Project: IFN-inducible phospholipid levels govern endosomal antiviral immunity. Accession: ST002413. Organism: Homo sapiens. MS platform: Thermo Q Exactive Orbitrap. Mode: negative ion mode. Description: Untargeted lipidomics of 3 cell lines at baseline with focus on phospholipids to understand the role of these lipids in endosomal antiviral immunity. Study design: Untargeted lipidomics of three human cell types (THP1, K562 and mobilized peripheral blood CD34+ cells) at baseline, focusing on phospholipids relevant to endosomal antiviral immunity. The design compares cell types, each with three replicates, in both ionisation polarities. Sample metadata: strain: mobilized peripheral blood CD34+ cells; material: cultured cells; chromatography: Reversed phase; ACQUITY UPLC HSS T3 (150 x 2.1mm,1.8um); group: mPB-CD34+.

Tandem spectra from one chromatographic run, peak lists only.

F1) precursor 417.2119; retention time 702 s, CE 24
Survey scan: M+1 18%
strong (>30%): 417.212 297.155 108.854
medium (5-30%): 231.086 151.185 77.081 64.000 61.987

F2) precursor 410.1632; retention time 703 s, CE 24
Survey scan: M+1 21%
strong (>30%): 325.186 92.075 61.987
medium (5-30%): 410.162 339.670 326.188 78.895 61.990

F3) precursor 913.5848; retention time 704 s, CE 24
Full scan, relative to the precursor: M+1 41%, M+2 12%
strong (>30%): 913.576 360.447 331.265 303.235 283.267 241.013 127.001 92.074

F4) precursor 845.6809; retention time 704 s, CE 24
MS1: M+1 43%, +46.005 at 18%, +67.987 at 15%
strong (>30%): 771.641 281.250
medium (5-30%): 784.624 772.636 653.807 349.085 305.886 305.250 283.265 282.255 168.043 92.073 83.024 61.987

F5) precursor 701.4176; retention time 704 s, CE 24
strong (>30%): 61.987
medium (5-30%): 699.480 345.654 282.254 281.250 281.164 255.234 211.808 92.076
weak (<5%): 180.809 176.966 169.151 140.876 113.082

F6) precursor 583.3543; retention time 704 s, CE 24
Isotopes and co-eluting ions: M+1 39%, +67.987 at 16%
strong (>30%): 391.236
medium (5-30%): 523.334 392.239 61.987

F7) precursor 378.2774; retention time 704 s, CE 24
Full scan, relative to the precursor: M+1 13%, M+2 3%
strong (>30%): 311.170
medium (5-30%): 297.154 292.722 237.785 226.174 188.233 92.077 92.072

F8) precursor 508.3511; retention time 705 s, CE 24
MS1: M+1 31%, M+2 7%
strong (>30%): 61.987 59.013
medium (5-30%): 477.162 428.667 355.882 92.074 60.016

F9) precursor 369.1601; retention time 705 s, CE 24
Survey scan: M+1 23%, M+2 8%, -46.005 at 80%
strong (>30%): 311.169 271.749 212.968 198.176 121.162 92.077 61.987
medium (5-30%): 167.972

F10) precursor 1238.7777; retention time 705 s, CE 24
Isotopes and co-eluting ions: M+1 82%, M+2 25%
strong (>30%): 987.781 769.412 507.468 359.016 356.770 328.865 138.026

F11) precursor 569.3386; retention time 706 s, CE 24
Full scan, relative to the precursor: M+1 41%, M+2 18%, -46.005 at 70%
strong (>30%): 523.331 392.235 391.236
medium (5-30%): 388.781 330.784 184.898 128.828 121.029 61.987

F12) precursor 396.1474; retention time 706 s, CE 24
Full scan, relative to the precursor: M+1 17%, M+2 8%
strong (>30%): 311.170 61.987
medium (5-30%): 394.286 339.201 312.173 135.079 116.972 92.074 83.049 61.990

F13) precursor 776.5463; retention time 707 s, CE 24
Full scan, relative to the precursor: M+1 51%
strong (>30%): 329.250 281.250 255.234 253.219 61.987
medium (5-30%): 645.367 455.688 394.707 378.301 368.015 345.104 282.255 160.873 128.994

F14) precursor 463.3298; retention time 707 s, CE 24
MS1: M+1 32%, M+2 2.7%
strong (>30%): 59.013
medium (5-30%): 61.987
weak (<5%): 461.340 403.307 311.168 92.077 92.072 70.081

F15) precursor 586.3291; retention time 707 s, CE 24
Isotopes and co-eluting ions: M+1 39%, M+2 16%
strong (>30%): 61.987
medium (5-30%): 255.233
weak (<5%): 131.104 92.074 55.961

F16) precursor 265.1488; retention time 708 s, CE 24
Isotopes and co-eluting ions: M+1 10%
strong (>30%): 265.148 61.987
medium (5-30%): 211.258 180.033 100.926 92.075 83.023

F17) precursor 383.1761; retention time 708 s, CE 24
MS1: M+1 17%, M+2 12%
strong (>30%): 325.186 323.155 297.154 59.013
medium (5-30%): 324.159 298.157 266.156 141.944 98.985 61.987

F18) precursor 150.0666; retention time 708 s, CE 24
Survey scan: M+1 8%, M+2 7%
strong (>30%): 150.067 118.899 92.024 83.024 65.997 65.013 63.991 61.987
medium (5-30%): 133.076 117.036 91.029 90.922 80.084 57.974

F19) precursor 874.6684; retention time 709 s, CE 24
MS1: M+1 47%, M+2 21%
strong (>30%): 61.987
medium (5-30%): 799.665 798.659 797.653 303.233 281.248 168.042 127.001 92.073
weak (<5%): 195.820 181.967 112.964 78.958

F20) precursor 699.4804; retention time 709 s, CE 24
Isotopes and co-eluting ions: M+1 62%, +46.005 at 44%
strong (>30%): 699.480 61.987
medium (5-30%): 638.419 546.621 508.573 281.249 279.235 224.059 202.106 92.074

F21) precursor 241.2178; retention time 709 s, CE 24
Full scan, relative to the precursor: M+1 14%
strong (>30%): 241.218 61.987
medium (5-30%): 194.892 92.074 59.012 57.974
weak (<5%): 239.202 161.889 110.135 101.906 81.917 66.936

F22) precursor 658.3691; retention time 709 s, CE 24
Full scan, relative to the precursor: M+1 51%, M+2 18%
strong (>30%): 61.987
medium (5-30%): 255.234 194.010 92.077 92.072 83.883
weak (<5%): 175.111

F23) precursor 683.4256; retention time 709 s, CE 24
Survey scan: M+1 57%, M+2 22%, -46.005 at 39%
strong (>30%): 505.321 59.012
medium (5-30%): 637.420 514.842 506.320 271.008 92.077 67.949 61.987

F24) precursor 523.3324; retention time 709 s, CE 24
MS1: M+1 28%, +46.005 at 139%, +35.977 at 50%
strong (>30%): 391.235 61.987
medium (5-30%): 392.238 315.146 270.897 214.931 183.924 146.087 92.077 92.072

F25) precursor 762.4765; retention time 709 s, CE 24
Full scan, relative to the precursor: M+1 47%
strong (>30%): 61.987
medium (5-30%): 281.248 255.234 253.217 199.889 170.992 67.009

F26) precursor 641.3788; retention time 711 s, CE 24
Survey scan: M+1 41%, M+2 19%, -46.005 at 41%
strong (>30%): 595.369 505.323 463.278 61.987
medium (5-30%): 410.892 398.869 216.810 65.002

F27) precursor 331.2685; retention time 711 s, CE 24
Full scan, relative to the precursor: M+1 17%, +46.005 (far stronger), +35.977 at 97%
strong (>30%): 331.269 92.074
medium (5-30%): 138.822 119.835

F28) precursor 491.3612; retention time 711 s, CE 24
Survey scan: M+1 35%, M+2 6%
strong (>30%): 459.328 353.331 325.187 311.172 233.236 184.013 92.075 71.046 61.987

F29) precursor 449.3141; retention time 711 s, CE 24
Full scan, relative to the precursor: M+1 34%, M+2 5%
strong (>30%): 400.454 201.578 146.628 115.571 101.272 92.072 68.794 67.721 61.987 59.594 53.595 53.419

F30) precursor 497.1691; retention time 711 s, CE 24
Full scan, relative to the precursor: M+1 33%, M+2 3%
strong (>30%): 497.169
medium (5-30%): 204.945 171.983 67.025 61.987

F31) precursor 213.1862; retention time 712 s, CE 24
strong (>30%): 213.186 61.987
medium (5-30%): 197.991 180.859 180.033 171.132 168.989 167.872 124.958 100.021 92.075 59.012

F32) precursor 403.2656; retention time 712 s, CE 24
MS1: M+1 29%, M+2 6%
strong (>30%): 403.267 269.035 92.077 92.072 61.987
medium (5-30%): 203.121 152.940 117.099

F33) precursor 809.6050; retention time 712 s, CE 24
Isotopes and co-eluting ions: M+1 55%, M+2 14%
strong (>30%): 281.249 61.987
medium (5-30%): 785.478 762.619 759.621 758.598 601.401 341.987 303.962 282.254 92.078

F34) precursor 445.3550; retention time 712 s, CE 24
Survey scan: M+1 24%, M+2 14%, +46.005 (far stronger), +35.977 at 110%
strong (>30%): 445.355 92.076
medium (5-30%): 109.186 95.645 66.729 50.871

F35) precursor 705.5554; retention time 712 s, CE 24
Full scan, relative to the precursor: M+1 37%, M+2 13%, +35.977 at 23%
strong (>30%): 646.530 645.532 424.178 380.034 321.732 255.234 61.987
medium (5-30%): 661.677 209.113 142.834 92.073 65.929 59.894

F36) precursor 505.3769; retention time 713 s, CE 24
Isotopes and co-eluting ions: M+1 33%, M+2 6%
strong (>30%): 59.013
medium (5-30%): 459.330 445.357
weak (<5%): 460.331 446.355

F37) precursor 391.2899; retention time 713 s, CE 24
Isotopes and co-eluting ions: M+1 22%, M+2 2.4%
strong (>30%): 59.013
weak (<5%): 331.270 92.073 60.016

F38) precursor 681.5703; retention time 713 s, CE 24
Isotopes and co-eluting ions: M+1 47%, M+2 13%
strong (>30%): 59.013
medium (5-30%): 587.686 399.170 244.977 106.859 92.074 83.024

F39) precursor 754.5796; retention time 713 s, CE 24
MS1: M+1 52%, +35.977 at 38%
strong (>30%): 335.292 308.269 307.265 305.250 279.233 92.073
medium (5-30%): 631.146 472.506 435.231 280.240 220.973 112.091

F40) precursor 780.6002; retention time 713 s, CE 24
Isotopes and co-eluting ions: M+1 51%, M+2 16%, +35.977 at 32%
strong (>30%): 333.281 61.987
medium (5-30%): 367.426 334.283 305.250 279.234 255.234 193.781 92.073

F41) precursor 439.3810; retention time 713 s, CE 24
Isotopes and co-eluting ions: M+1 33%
strong (>30%): 439.380 339.203 316.188 233.785 196.149 182.179 177.016 161.149 146.966 127.958 125.096 92.075 61.987

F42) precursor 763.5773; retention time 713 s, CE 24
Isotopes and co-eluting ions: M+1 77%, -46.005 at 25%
strong (>30%): 255.234 253.218 61.987
medium (5-30%): 717.570 412.347 360.915 342.718 139.984 92.075 81.039

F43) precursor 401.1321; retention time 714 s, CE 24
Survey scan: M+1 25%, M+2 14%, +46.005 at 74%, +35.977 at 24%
strong (>30%): 269.035
medium (5-30%): 280.110 270.034 61.987 55.947

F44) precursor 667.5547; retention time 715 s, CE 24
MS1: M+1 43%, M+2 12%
strong (>30%): 610.299 495.834 489.275 451.265 443.929 92.074 64.076 52.007

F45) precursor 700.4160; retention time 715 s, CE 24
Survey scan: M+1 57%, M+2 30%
strong (>30%): 61.987
medium (5-30%): 507.316 281.250 255.235 92.076
weak (<5%): 692.182 535.406 88.874 76.038 63.950 58.073

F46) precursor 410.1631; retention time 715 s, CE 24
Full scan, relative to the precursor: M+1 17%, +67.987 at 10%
strong (>30%): 326.189 325.185 61.987
medium (5-30%): 410.162 385.108 340.202 89.876

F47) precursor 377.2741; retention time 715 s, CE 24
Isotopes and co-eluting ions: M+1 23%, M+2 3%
strong (>30%): 362.234 119.402 104.462 92.076 79.665 61.987

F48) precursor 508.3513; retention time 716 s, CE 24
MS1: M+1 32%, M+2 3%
strong (>30%): 61.987 59.013
medium (5-30%): 359.244 339.202 92.074 60.016

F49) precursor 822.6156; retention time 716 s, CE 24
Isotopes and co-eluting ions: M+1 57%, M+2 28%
strong (>30%): 61.987
medium (5-30%): 628.523 282.253 281.249 92.074
weak (<5%): 599.134 578.043 94.026 75.098

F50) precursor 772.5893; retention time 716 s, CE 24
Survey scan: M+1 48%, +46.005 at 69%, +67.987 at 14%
strong (>30%): 311.297 309.281 281.250 61.987
medium (5-30%): 341.949 310.285 282.252 92.077 92.072 82.062 70.000 63.950

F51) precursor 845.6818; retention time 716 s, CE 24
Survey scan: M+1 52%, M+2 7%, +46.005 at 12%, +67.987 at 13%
strong (>30%): 772.636 771.641 281.250 168.042 83.024
medium (5-30%): 784.631 770.559 492.766 283.267 282.252 279.233 185.202 61.987 59.012

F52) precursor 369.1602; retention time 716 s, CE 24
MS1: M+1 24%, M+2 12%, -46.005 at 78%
strong (>30%): 311.169 274.716 92.074 83.049 61.987
medium (5-30%): 61.990

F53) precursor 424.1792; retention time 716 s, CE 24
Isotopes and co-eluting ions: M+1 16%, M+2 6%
strong (>30%): 339.201 83.049
medium (5-30%): 417.777 340.206 335.164 146.080 105.938 61.987

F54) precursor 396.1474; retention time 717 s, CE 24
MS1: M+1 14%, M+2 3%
strong (>30%): 312.173 311.169 61.987
medium (5-30%): 396.151 339.201 338.701 257.977 124.987 89.050

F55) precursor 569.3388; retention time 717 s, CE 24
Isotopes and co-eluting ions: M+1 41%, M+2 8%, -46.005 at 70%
strong (>30%): 523.330 391.234
medium (5-30%): 392.232 250.008 235.016 227.093 121.028 108.149 83.049 61.969

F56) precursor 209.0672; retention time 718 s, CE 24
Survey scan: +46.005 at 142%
strong (>30%): 209.067 207.012 191.056 119.962 76.969 61.987
medium (5-30%): 177.860 176.860 164.895 163.952 144.976 107.925 92.073 59.012

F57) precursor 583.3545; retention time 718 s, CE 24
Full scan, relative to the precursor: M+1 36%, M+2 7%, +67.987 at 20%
strong (>30%): 391.236
medium (5-30%): 392.236 316.172 181.173 168.919 121.883 67.053

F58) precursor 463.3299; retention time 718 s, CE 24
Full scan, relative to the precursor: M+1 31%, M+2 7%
strong (>30%): 59.013
medium (5-30%): 461.339 92.072 61.987
weak (<5%): 194.959 50.049

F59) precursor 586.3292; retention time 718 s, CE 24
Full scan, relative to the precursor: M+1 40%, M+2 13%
strong (>30%): 61.987
medium (5-30%): 392.238 255.235 92.076
weak (<5%): 138.119 92.891 57.074

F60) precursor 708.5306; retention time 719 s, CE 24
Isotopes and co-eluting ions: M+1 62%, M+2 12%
strong (>30%): 92.075 61.987
medium (5-30%): 531.429 518.951 259.917 194.104 64.096
